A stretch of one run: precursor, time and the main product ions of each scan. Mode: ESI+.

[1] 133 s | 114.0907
103.0502 | 34 / 114.0927 | 100

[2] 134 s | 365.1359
123.0427 | 31 / 141.9973 | 48 / 153.0516 | 54 / 154.0690 | 63 / 155.0279 | 41 / 185.0748 | 36 / 186.0768 | 45 / 208.9744 | 37 / 218.1101 | 47 / 220.1228 | 46 / 252.0892 | 42 / 252.9358 | 32 / 264.0287 | 31 / 297.1916 | 35 / 320.2083 | 55 / 321.0377 | 42 / 329.0478 | 44 / 347.2768 | 34 / 351.2334 | 98 / 360.2506 | 41 / 363.2641 | 38 / 365.1403 | 100

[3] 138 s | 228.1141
93.0689 | 100 / 99.0438 | 47 / 105.0313 | 42 / 109.0998 | 21 / 122.0633 | 11 / 149.0593 | 45 / 150.0609 | 26 / 154.0961 | 58 / 158.9908 | 40 / 167.0669 | 55 / 175.1431 | 39 / 182.0823 | 64 / 186.1933 | 5 / 193.1249 | 46 / 193.1608 | 49 / 209.1497 | 47 / 211.0976 | 41 / 211.1294 | 50 / 225.0638 | 61

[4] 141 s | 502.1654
167.0618 | 15 / 184.0457 | 18 / 188.0888 | 19 / 207.0591 | 20 / 231.0589 | 14 / 239.0376 | 18 / 275.0693 | 17 / 283.0658 | 15 / 317.0890 | 33 / 318.0809 | 15 / 328.9359 | 16 / 358.1594 | 15 / 419.0826 | 14 / 433.9563 | 16 / 440.9330 | 18 / 451.8742 | 15 / 452.9439 | 17 / 461.7397 | 22 / 472.1048 | 16 / 472.9345 | 15 / 500.0200 | 23 / 502.1589 | 100

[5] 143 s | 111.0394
87.0048 | 56 / 88.0206 | 45 / 96.0088 | 54 / 97.0263 | 46 / 99.0141 | 100 / 103.9057 | 19 / 108.9753 | 22

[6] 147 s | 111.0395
87.0034 | 59 / 88.0038 | 46 / 88.0212 | 100 / 90.0125 | 48 / 92.9864 | 39 / 97.0282 | 67 / 99.0145 | 58 / 102.0517 | 52 / 103.8833 | 45 / 108.0198 | 59

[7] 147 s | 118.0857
99.9500 | 32 / 100.9502 | 16 / 106.0176 | 12 / 118.0877 | 100

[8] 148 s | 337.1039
137.0615 | 67 / 186.9019 | 61 / 189.0715 | 52 / 191.9167 | 9 / 276.9352 | 48 / 283.0524 | 52 / 303.8285 | 100 / 312.0119 | 64 / 316.0137 | 84 / 321.1621 | 56 / 332.1416 | 52 / 335.1938 | 95

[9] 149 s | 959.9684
163.0800 | 29 / 177.0873 | 31 / 321.0339 | 24 / 536.9047 | 20 / 547.0212 | 25 / 588.9571 | 22 / 664.2115 | 32 / 665.7905 | 27 / 742.0223 | 26 / 757.1472 | 34 / 763.2092 | 37 / 799.8860 | 23 / 826.6262 | 33 / 837.0784 | 24 / 839.4324 | 20 / 848.1172 | 21 / 892.9066 | 22 / 911.4402 | 28 / 924.9937 | 26 / 956.9216 | 24 / 958.0334 | 23 / 959.9668 | 100

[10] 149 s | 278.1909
117.0791 | 65 / 120.0772 | 53 / 125.0953 | 26 / 161.0604 | 65 / 170.0452 | 81 / 179.1009 | 69 / 187.0922 | 87 / 189.1098 | 69 / 191.0860 | 50 / 195.1746 | 65 / 208.9858 | 8 / 213.0749 | 72 / 219.1151 | 91 / 233.1304 | 92 / 237.2338 | 65 / 239.1329 | 100 / 241.2124 | 50 / 243.1614 | 36 / 256.9859 | 54 / 261.0780 | 74

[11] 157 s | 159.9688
97.9705 | 21 / 99.0497 | 56 / 141.9547 | 40 / 141.9713 | 58 / 143.1057 | 48 / 149.8443 | 5 / 159.9726 | 100

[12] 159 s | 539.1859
189.0635 | 30 / 199.1412 | 29 / 225.0908 | 37 / 247.9370 | 31 / 260.0770 | 25 / 279.1165 | 25 / 281.1927 | 45 / 305.0948 | 30 / 310.0349 | 28 / 325.2007 | 28 / 375.7825 | 38 / 398.9422 | 26 / 437.7000 | 33 / 455.1384 | 27 / 459.0485 | 54 / 478.9848 | 29 / 483.1861 | 30 / 501.6842 | 28 / 519.0955 | 27 / 527.4992 | 42 / 528.4219 | 44 / 539.1898 | 100

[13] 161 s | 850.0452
140.0709 | 57 / 204.2312 | 61 / 205.0986 | 36 / 249.9035 | 47 / 317.9286 | 35 / 352.0721 | 62 / 409.0912 | 38 / 455.2825 | 48 / 473.8127 | 50 / 479.0935 | 34 / 502.7756 | 53 / 533.9611 | 44 / 541.0309 | 33 / 600.0912 | 52 / 675.9625 | 61 / 785.7977 | 45 / 792.2192 | 38 / 808.0200 | 67 / 809.0019 | 38 / 809.9933 | 35 / 812.3770 | 46 / 850.0559 | 100

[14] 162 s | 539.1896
176.0309 | 21 / 273.1146 | 25 / 273.1638 | 24 / 290.1570 | 24 / 293.1309 | 21 / 305.0844 | 30 / 311.1350 | 24 / 319.1244 | 22 / 326.0869 | 20 / 329.1525 | 30 / 343.1586 | 23 / 347.8514 | 24 / 392.0397 | 20 / 442.5043 | 28 / 454.9222 | 20 / 472.1052 | 23 / 492.0289 | 23 / 503.1993 | 26 / 521.0132 | 32 / 521.1856 | 22 / 536.2559 | 21 / 539.1877 | 100

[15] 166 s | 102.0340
79.0146 | 60 / 86.0197 | 6 / 88.0229 | 100 / 97.0322 | 73

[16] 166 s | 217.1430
109.1040 | 82 / 111.0436 | 80 / 113.9639 | 68 / 159.0811 | 80 / 162.2028 | 10 / 165.0875 | 70 / 183.1030 | 87 / 199.0934 | 90 / 199.1439 | 48 / 217.1446 | 100

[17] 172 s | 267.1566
113.0426 | 23 / 139.1220 | 19 / 141.0490 | 19 / 141.0962 | 20 / 157.0541 | 13 / 161.1059 | 30 / 167.1080 | 15 / 203.0907 | 49 / 231.1043 | 10 / 231.2191 | 11 / 250.9321 | 19 / 253.7932 | 11 / 264.0867 | 25 / 267.1560 | 100

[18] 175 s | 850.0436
228.1490 | 33 / 299.9359 | 56 / 410.1128 | 52 / 448.9461 | 33 / 470.0293 | 35 / 485.1604 | 35 / 529.1208 | 42 / 543.9428 | 41 / 583.9818 | 34 / 655.9579 | 44 / 675.9854 | 38 / 695.9888 | 45 / 743.4904 | 33 / 763.0608 | 35 / 787.9664 | 36 / 808.0009 | 100 / 808.0985 | 34 / 810.0041 | 35 / 815.0814 | 38 / 822.5046 | 37 / 847.3704 | 36 / 850.0338 | 55

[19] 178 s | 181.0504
89.9370 | 24 / 111.9673 | 20 / 113.9639 | 17 / 120.9895 | 20 / 131.9778 | 18 / 141.9617 | 19 / 157.9748 | 16 / 159.9670 | 27 / 162.0105 | 28 / 162.9988 | 20 / 163.1105 | 22 / 171.0708 | 23 / 177.9788 | 23 / 181.0472 | 100

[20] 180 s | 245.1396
98.0747 | 45 / 106.0708 | 54 / 125.0964 | 100 / 155.1020 | 37 / 171.0993 | 54 / 185.1125 | 27 / 189.1098 | 40 / 198.1408 | 21 / 211.1280 | 35 / 224.0331 | 18 / 245.1409 | 84

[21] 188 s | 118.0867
100.0235 | 11 / 118.0858 | 100

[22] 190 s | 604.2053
185.0475 | 13 / 186.0684 | 14 / 198.0707 | 18 / 205.0842 | 14 / 214.0596 | 14 / 259.9836 | 13 / 265.0889 | 15 / 351.1435 | 14 / 352.1314 | 13 / 371.0724 | 14 / 372.1645 | 13 / 401.1603 | 17 / 418.3175 | 14 / 425.1227 | 14 / 425.1801 | 20 / 440.1442 | 22 / 441.1555 | 18 / 441.1626 | 41 / 494.2398 | 14 / 561.1570 | 14 / 572.1829 | 17 / 604.2082 | 100

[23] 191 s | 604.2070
128.0677 | 33 / 187.0216 | 40 / 212.1069 | 35 / 227.0665 | 31 / 233.0850 | 41 / 233.1882 | 34 / 236.0840 | 39 / 263.0820 | 38 / 265.1079 | 47 / 309.0485 | 42 / 309.1044 | 30 / 395.2105 | 48 / 415.1719 | 77 / 416.1621 | 36 / 417.1721 | 57 / 419.1598 | 31 / 440.1487 | 41 / 494.1255 | 30 / 542.5254 | 33 / 586.5524 | 41 / 604.2000 | 48 / 604.2090 | 100

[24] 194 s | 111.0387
87.0034 | 100 / 97.0303 | 42 / 99.0142 | 58 / 100.1310 | 19

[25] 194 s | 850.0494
170.9721 | 61 / 227.9301 | 55 / 239.0962 | 41 / 246.9239 | 41 / 324.0976 | 51 / 325.2438 | 47 / 346.0591 | 47 / 357.1296 | 43 / 360.9264 | 48 / 387.1420 | 59 / 391.1389 | 44 / 391.9256 | 43 / 452.0013 | 44 / 474.0638 | 48 / 552.9797 | 56 / 598.2520 | 48 / 655.9748 | 53 / 706.0530 | 44 / 722.0314 | 55 / 808.0012 | 100 / 809.0160 | 50 / 850.0621 | 65

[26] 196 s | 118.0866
101.0002 | 6 / 118.0866 | 100

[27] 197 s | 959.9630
192.0408 | 50 / 354.1491 | 56 / 399.1129 | 40 / 411.0677 | 49 / 473.9642 | 39 / 474.7955 | 49 / 584.0324 | 42 / 595.7455 | 42 / 607.1094 | 42 / 669.0469 | 48 / 675.0352 | 42 / 689.8250 | 38 / 771.2433 | 40 / 787.4816 | 42 / 808.0200 | 51 / 809.0771 | 40 / 859.2930 | 62 / 867.0726 | 50 / 872.9009 | 43 / 898.0170 | 45 / 912.4073 | 45 / 959.9686 | 100

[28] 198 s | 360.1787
92.0724 | 45 / 99.0458 | 44 / 105.0352 | 58 / 125.0997 | 55 / 153.0884 | 38 / 163.0738 | 100 / 163.0975 | 65 / 169.0823 | 42 / 181.0457 | 50 / 189.0388 | 42 / 211.0948 | 46 / 240.0499 | 37 / 249.0431 | 39 / 249.1121 | 50 / 281.1493 | 40 / 282.8418 | 50 / 302.1745 | 41 / 317.1988 | 35 / 325.1898 | 56 / 329.1631 | 40 / 331.2162 | 47 / 353.0985 | 62

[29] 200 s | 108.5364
77.9948 | 92 / 87.0015 | 100 / 98.9924 | 28

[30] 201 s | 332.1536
83.0823 | 19 / 105.0354 | 20 / 125.0620 | 27 / 133.0671 | 27 / 143.1057 | 20 / 149.0585 | 100 / 181.0519 | 26 / 192.1482 | 33 / 202.1654 | 5 / 206.0306 | 27 / 209.1066 | 11 / 235.1259 | 15 / 280.0271 | 19 / 290.0349 | 17 / 299.1928 | 14 / 313.0488 | 18 / 313.2001 | 25 / 324.0759 | 22 / 332.1490 | 10

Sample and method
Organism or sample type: Homo sapiens
Instrument: maXis
Method: C18 positive ESI, maXis Q-TOF
Time: week 9
Material: skin swab, Arm
Treatment: personal products resumed
Clinical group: healthy
Title: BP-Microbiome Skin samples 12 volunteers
